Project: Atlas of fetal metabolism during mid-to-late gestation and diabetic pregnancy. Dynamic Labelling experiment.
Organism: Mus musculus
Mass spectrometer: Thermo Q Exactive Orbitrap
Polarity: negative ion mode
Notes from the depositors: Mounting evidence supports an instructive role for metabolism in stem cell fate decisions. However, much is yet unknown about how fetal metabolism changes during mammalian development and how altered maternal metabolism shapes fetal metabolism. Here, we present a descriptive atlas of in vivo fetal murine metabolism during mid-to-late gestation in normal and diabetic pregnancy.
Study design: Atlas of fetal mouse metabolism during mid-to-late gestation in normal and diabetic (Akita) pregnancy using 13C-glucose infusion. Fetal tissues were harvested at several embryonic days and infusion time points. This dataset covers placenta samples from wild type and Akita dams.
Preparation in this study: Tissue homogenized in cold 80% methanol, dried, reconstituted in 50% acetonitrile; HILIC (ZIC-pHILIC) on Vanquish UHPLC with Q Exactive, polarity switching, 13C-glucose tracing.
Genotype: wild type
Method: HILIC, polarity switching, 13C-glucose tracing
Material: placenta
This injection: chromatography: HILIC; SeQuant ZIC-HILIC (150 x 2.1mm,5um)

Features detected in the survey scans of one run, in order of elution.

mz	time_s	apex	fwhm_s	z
674.6129	970	3.4e4	24	-
676.6122	970	3.0e4	24	-
856.5147	970	2.6e4	24	-
530.6969	970	2.5e4	27	-
292.1911	970	2.2e4	199	-
207.1379	970	1.6e4	162	-
480.7359	974	2.5e5	17	-
235.1204	974	1.2e5	373	1
520.7281	974	1.0e5	14	-
602.6739	974	8.6e4	14	-
482.7339	974	8.3e4	17	-
400.7885	974	8.1e4	14	-
407.7909	974	6.4e4	14	-
580.6921	974	4.1e4	14	-
463.7569	974	4.0e4	14	-
448.7882	977	2.2e5	17	-
464.7619	977	2.1e5	14	-
504.7546	977	1.0e5	14	-
344.8220	977	9.3e4	17	-
269.8794	977	8.6e4	17	-
391.8172	977	7.0e4	14	-
262.8770	977	6.7e4	17	-
570.7259	977	6.2e4	10	-
384.8146	977	5.9e4	10	-
466.7600	977	5.5e4	14	-
325.8455	977	5.3e4	17	-
450.7861	977	4.2e4	14	-
431.8092	977	3.2e4	14	-
304.8687	977	2.7e4	17	-
298.8759	977	2.5e4	14	-
360.8351	977	2.0e4	14	-
210.9251	977	1.8e4	59	-
166.0595	977	1.3e4	66	-
135.0285	977	9.2e3	302	-
178.9328	981	1.7e5	35	-
488.7807	981	9.4e4	14	-
375.8432	981	6.7e4	17	-
309.8717	981	6.3e4	17	-
328.8483	981	5.6e4	17	-
554.7517	981	5.2e4	10	-
368.8405	981	3.7e4	17	-
187.9331	981	3.2e4	28	-
594.7440	981	3.1e4	14	-
282.9025	981	2.4e4	35	-
409.9295	981	2.2e4	17	-
588.7403	981	2.0e4	14	-
222.9226	981	1.8e4	31	-
344.8611	981	1.7e4	17	-
449.9219	981	1.5e4	24	-
404.8380	981	1.5e4	114	-
480.7843	981	1.3e4	28	-
414.8124	981	1.2e4	24	-
432.8141	984	2.0e5	21	-
472.8066	984	9.1e4	21	-
293.8979	984	8.9e4	41	-
253.9053	984	6.3e4	35	-
538.7773	984	5.3e4	21	-
393.9555	984	3.4e4	76	-
434.8120	984	3.0e4	17	-
415.8356	984	3.0e4	17	-
327.9842	984	2.6e4	76	-
578.7708	984	2.5e4	21	-
466.8012	984	2.5e4	21	-
288.8950	984	2.3e4	28	-
514.7715	984	2.3e4	24	-
644.7410	984	2.2e4	21	-
481.8061	984	2.2e4	35	-
332.8666	984	1.8e4	93	-
250.9179	984	1.7e4	28	-
424.8273	984	1.6e4	14	-
660.7156	984	1.6e4	14	-
322.8929	984	1.6e4	87	-
109.9846	984	1.5e4	83	-
292.8744	984	1.4e4	59	-
388.8644	984	1.3e4	69	-
132.9220	984	1.1e4	48	-
359.8692	988	6.4e4	41	-
398.8388	988	2.2e4	256	-
284.8976	988	2.0e4	45	-
499.9196	988	2.0e4	80	-
562.7960	988	2.0e4	38	-
328.8875	988	1.9e4	35	-
572.7669	988	1.8e4	35	-
465.8323	988	1.7e4	41	-
240.8889	988	1.7e4	66	-
399.8624	988	1.7e4	35	-
490.8211	988	1.6e4	35	-
504.8031	988	1.5e4	73	-
280.8817	988	1.4e4	80	-
101.9795	988	1.2e4	31	-
302.8974	988	1.2e4	66	-
566.7600	988	1.2e4	35	-
465.8083	988	1.2e4	62	-
146.9646	988	1.1e4	21	-
678.7310	988	1.1e4	31	-
544.7804	988	9.7e3	28	-
325.1835	988	8.7e3	152	-
416.8404	991	2.4e5	41	1
456.8331	991	9.1e4	41	-
522.8028	991	3.9e4	41	-
384.8568	991	1.5e4	59	-
166.0604	991	1.4e4	145	-
605.8833	991	1.3e4	45	-
355.8717	991	1.3e4	21	-
412.8254	991	1.1e4	38	-
91.0298	991	1.1e4	104	-
457.8207	991	1.1e4	31	-
586.7497	991	1.0e4	31	-
550.7861	991	9.9e3	70	-
452.8166	991	9.8e3	28	-
750.7068	991	9.3e3	17	-
320.8739	991	9.1e3	45	-
433.9479	994	2.4e4	80	-
628.7685	994	1.8e4	31	-
556.7927	994	1.7e4	66	-
375.8658	994	1.4e4	38	-
291.1993	994	1.3e4	319	-
570.7760	994	1.2e4	83	-
422.8555	994	1.1e4	69	-
343.8953	998	5.3e4	76	-
498.7980	998	3.2e4	179	-
464.8107	998	2.6e4	76	-
450.8282	998	2.3e4	59	-
94.9761	998	2.0e4	445	-
286.9243	998	1.7e4	111	-
408.8536	998	1.6e4	28	-
539.9117	998	1.3e4	62	-
370.8710	998	1.3e4	93	-
596.7850	998	1.2e4	28	-
598.7576	998	1.1e4	158	-
253.9263	998	1.1e4	86	-
645.8757	998	1.1e4	28	-
445.8113	998	9.9e3	24	-
383.8878	998	9.2e3	59	-
384.8428	998	8.7e3	21	-
440.8590	1001	7.2e4	70	-
237.9312	1001	6.6e4	114	-
124.0060	1001	1.6e4	172	-
558.7641	1001	1.2e4	236	-
400.8666	1005	2.5e5	70	1
312.9134	1005	1.3e5	118	-
266.9284	1005	3.6e4	246	-
506.8300	1005	2.8e4	70	-
604.7635	1005	1.8e4	111	-
546.8228	1005	1.5e4	55	-
372.8918	1005	1.4e4	100	-
311.1679	1005	1.4e4	305	-
406.8803	1005	1.1e4	79	-
206.9488	1008	1.9e5	165	-
363.8659	1008	2.3e4	117	-
396.8509	1008	2.0e4	69	-
347.8847	1008	1.9e4	55	-
523.9379	1008	1.8e4	110	-
612.7940	1008	1.7e4	55	-
209.0895	1008	1.7e4	266	-
367.8805	1008	1.4e4	38	-
686.7089	1008	1.2e4	59	-
692.7165	1008	9.0e3	55	-
277.9239	1012	1.3e5	111	-
417.9742	1012	4.4e4	165	-
448.8360	1012	2.4e4	124	1
434.8524	1012	1.9e4	62	-
145.9822	1012	1.6e4	138	-
488.8283	1012	1.6e4	90	-
477.8175	1012	1.1e4	158	-
564.7700	1012	1.1e4	172	-
180.9596	1012	9.4e3	62	-
140.9768	1015	2.5e5	239	-
184.9664	1015	5.7e4	249	-
304.9001	1015	1.7e4	118	-
202.9515	1015	1.4e4	141	-
548.7948	1015	9.5e3	104	-
171.9591	1018	6.9e4	169	-
382.8640	1018	4.3e4	175	-
343.8693	1018	2.3e4	162	-
306.9208	1018	2.1e4	114	-
229.9342	1018	2.0e4	117	-
359.8902	1018	1.2e4	168	-
436.8413	1018	1.2e4	80	-
366.8873	1018	1.1e4	141	-
274.9367	1018	1.0e4	107	-
300.9159	1022	2.8e4	322	-
166.9560	1022	2.6e4	179	-
240.9489	1022	2.6e4	186	-
368.8822	1022	1.7e4	107	-
272.9211	1022	1.5e4	124	-
230.9351	1022	1.4e4	110	-
582.7826	1022	1.4e4	168	-
268.9237	1025	1.5e5	118	-
156.9070	1025	8.8e4	62	1
160.9086	1025	2.8e4	62	-
282.9105	1025	1.6e4	172	-
540.8176	1025	1.0e4	52	-
280.9416	1025	1.0e4	76	-
348.8816	1025	9.8e3	162	-
264.9076	1029	2.0e4	131	-
589.9094	1029	1.6e4	86	-
340.9081	1029	1.5e4	162	-
198.9355	1029	1.3e4	165	-
340.8670	1029	1.2e4	198	-
361.0029	1029	1.1e4	110	-
588.7878	1029	1.1e4	100	-
629.9022	1029	1.1e4	66	-
325.8931	1032	1.1e4	232	-
174.9174	1032	1.0e4	28	-
482.8231	1036	4.1e4	172	-
224.9148	1036	3.5e4	165	-
426.8571	1036	1.4e4	232	-
483.9457	1039	3.0e4	124	-
670.7353	1039	1.1e4	135	-
321.0105	1043	2.3e4	189	-
542.7897	1043	2.0e4	219	-
323.8733	1043	1.4e4	144	-
426.9742	1043	9.4e3	62	-
158.9427	1046	1.6e4	272	-
194.0811	1046	8.7e3	262	-
377.9818	1050	6.5e4	226	-
196.9023	1050	9.5e3	31	-
442.8307	1053	1.9e4	239	-
492.7919	1053	1.3e4	391	-
360.8869	1057	2.6e4	232	-
118.9502	1057	1.2e4	165	-
460.8428	1060	2.1e4	229	-
166.0458	1060	1.0e4	325	-
274.9245	1060	9.6e3	168	-
411.8308	1074	1.3e4	137	-
330.9989	1074	8.8e3	72	-
290.8876	1077	2.0e4	161	-
125.0594	1077	9.7e3	186	-
437.8252	1081	1.8e4	311	-
425.8515	1081	9.6e3	134	-
476.8175	1084	4.2e4	311	-
358.8470	1084	1.5e4	371	-
522.8157	1084	9.6e3	127	-
480.8326	1084	9.0e3	109	-
367.8538	1084	8.8e3	34	-
208.9335	1091	1.4e4	75	-
432.8262	1098	1.3e4	304	-
172.9913	1098	9.7e3	148	-
176.9281	1098	9.3e3	168	-
262.9187	1098	9.1e3	182	-
358.8794	1101	1.2e4	241	-
392.8334	1105	3.3e4	401	-
420.8533	1105	1.1e4	161	-
99.0186	1105	8.8e3	86	-
319.8980	1108	1.4e4	274	-
234.9205	1108	1.3e4	282	-
174.9609	1111	1.4e4	288	-
94.9824	1118	1.5e4	186	-
120.0553	1118	8.9e3	31	-
342.8714	1122	3.5e4	245	-
380.8444	1125	1.0e4	75	-
461.1586	1125	9.5e3	138	-
520.8074	1129	2.4e4	291	-
168.0571	1129	9.0e3	95	-
316.8923	1132	6.1e4	391	-
397.8367	1132	1.6e4	339	-
105.9345	1132	1.1e4	116	-
434.8620	1132	9.9e3	125	-
416.8521	1135	3.9e4	284	-
355.8770	1135	2.6e4	374	-
400.8403	1135	1.2e4	144	-
376.8592	1139	1.4e5	380	1
385.8597	1139	2.1e4	298	-
356.8646	1139	1.2e4	240	-
396.8337	1142	9.3e3	37	-
367.8535	1142	9.1e3	31	-
186.1600	1146	4.1e4	71	-
297.9163	1146	1.0e4	219	-
118.9407	1146	1.0e4	291	-
173.0807	1146	9.3e3	269	-
377.8406	1149	1.5e4	332	-
152.0009	1149	9.3e3	304	-
338.8632	1156	1.6e4	311	-
352.8407	1159	2.1e4	298	-
166.0603	1163	1.4e4	20	-
386.8462	1163	1.3e4	332	-
279.9059	1163	1.0e4	161	-
312.9028	1163	1.0e4	47	-
336.8669	1169	1.5e5	356	-
414.8439	1169	8.6e4	335	-
452.7994	1169	1.7e4	301	-
374.8514	1169	1.6e4	297	-
240.8699	1169	1.5e4	134	-
237.8702	1169	1.0e4	100	-
350.8595	1169	9.6e3	124	-
484.8779	1169	8.8e3	30	-
166.0604	1173	1.4e4	17	-
458.8058	1173	1.3e4	302	-
238.8691	1173	1.0e4	123	-
321.8943	1173	9.0e3	191	-
337.8661	1176	2.8e4	349	-
118.9255	1176	1.8e4	157	-
536.7815	1176	1.2e4	260	-
176.8941	1176	1.2e4	80	-
195.9047	1180	9.1e4	150	-
117.9273	1180	7.3e4	154	-
192.9102	1180	2.8e4	134	-
273.8825	1183	1.6e4	120	-
436.8388	1183	1.1e4	41	-
178.9019	1183	1.0e4	74	-
272.8826	1186	7.0e4	127	-
114.9327	1186	3.4e4	127	-
196.9022	1186	2.2e4	127	-
380.8612	1186	1.2e4	241	-
277.8997	1186	8.8e3	47	-
99.9244	1190	1.7e4	163	-
303.9111	1190	9.7e3	260	-
200.9562	1193	4.0e4	391	-
323.8734	1193	9.6e3	30	-
464.8111	1193	8.8e3	43	-
400.8397	1197	1.0e4	40	-
340.9081	1197	8.9e3	37	-
172.9913	1197	8.7e3	79	-
294.9108	1200	1.2e5	374	-
347.8578	1200	1.4e4	173	-
276.9003	1206	7.0e4	374	-
216.9336	1206	2.3e4	324	-
306.8834	1206	9.4e3	27	-
274.8789	1206	8.8e3	51	-
436.8254	1210	6.1e4	349	-
166.0604	1210	1.5e4	33	-
199.0602	1210	9.0e3	122	-
255.9178	1216	4.1e4	339	1
436.8385	1216	9.1e3	20	-
570.8094	1223	1.2e4	219	-
134.8933	1223	9.7e3	57	-
94.0285	1226	8.7e3	60	-
166.0602	1229	1.6e4	20	-
662.8271	1229	1.5e4	209	-
312.9027	1229	1.2e4	155	-
192.9146	1229	1.1e4	298	-
133.0128	1233	1.2e4	373	-
210.9305	1233	1.2e4	40	-
518.8167	1233	1.1e4	254	-
286.9111	1233	1.0e4	40	-
458.8508	1233	1.0e4	294	-
296.8743	1236	3.7e4	311	-
208.9335	1236	2.6e4	56	-
548.8284	1236	1.0e4	49	-
122.0315	1239	9.7e3	370	-
411.0883	1243	9.7e3	33	-
162.9559	1243	9.5e3	23	-
396.8334	1249	9.9e3	23	-
574.7814	1253	1.2e4	239	-
118.0076	1259	9.1e4	384	-
354.8896	1263	1.2e4	229	-
176.9405	1266	9.4e4	353	-
652.7590	1266	1.5e4	270	-
436.8383	1266	1.0e4	72	-
354.8774	1269	1.3e5	349	-
294.9226	1269	2.1e4	260	-
426.8227	1269	9.8e3	30	-
125.0595	1269	8.9e3	26	-
234.9439	1273	7.5e4	387	-
514.8162	1273	1.4e4	270	-
274.9368	1273	1.1e4	171	-
306.9208	1273	1.0e4	40	-
166.0604	1276	1.9e4	66	-
492.8337	1279	3.0e4	260	-
234.9562	1279	1.9e4	263	-
295.9106	1279	1.5e4	332	-
496.8046	1279	1.1e4	228	-
380.8736	1279	9.9e3	258	-
194.9512	1283	2.0e5	360	-
195.9507	1286	1.1e4	280	-
388.0287	1289	1.4e4	243	-
358.8913	1296	1.5e4	284	-
343.0623	1296	1.5e4	212	-
274.9176	1296	1.2e4	168	-
176.9280	1296	1.0e4	109	-
120.9709	1299	2.4e5	339	-
252.9512	1299	1.2e4	243	-
256.9150	1302	2.9e4	339	-
532.8513	1302	9.2e3	69	-
507.9611	1305	1.6e4	259	-
172.9814	1305	1.1e4	158	-
272.9414	1305	1.1e4	125	-
155.9580	1309	2.7e4	277	-
332.9079	1309	2.6e4	222	-
548.8281	1309	1.0e4	92	-
292.9032	1309	9.7e3	102	-
489.8614	1309	8.8e3	82	-
392.8622	1312	9.6e4	311	1
251.9464	1312	5.4e4	246	-
566.8388	1312	4.3e4	175	1
111.0074	1312	3.5e4	69	-
430.8588	1312	3.3e4	148	-
547.9535	1312	2.1e4	308	-
430.8174	1312	1.6e4	318	-
525.9712	1312	1.5e4	246	-
436.8684	1312	1.4e4	317	-
191.0185	1315	1.4e5	65	1
254.9307	1315	4.3e4	250	-
352.8821	1315	3.8e4	162	-
162.9561	1315	3.0e4	39	-
630.7766	1315	2.5e4	192	-
644.8163	1315	1.6e4	172	-
411.0884	1315	1.3e4	72	-
105.9345	1315	9.2e3	69	-
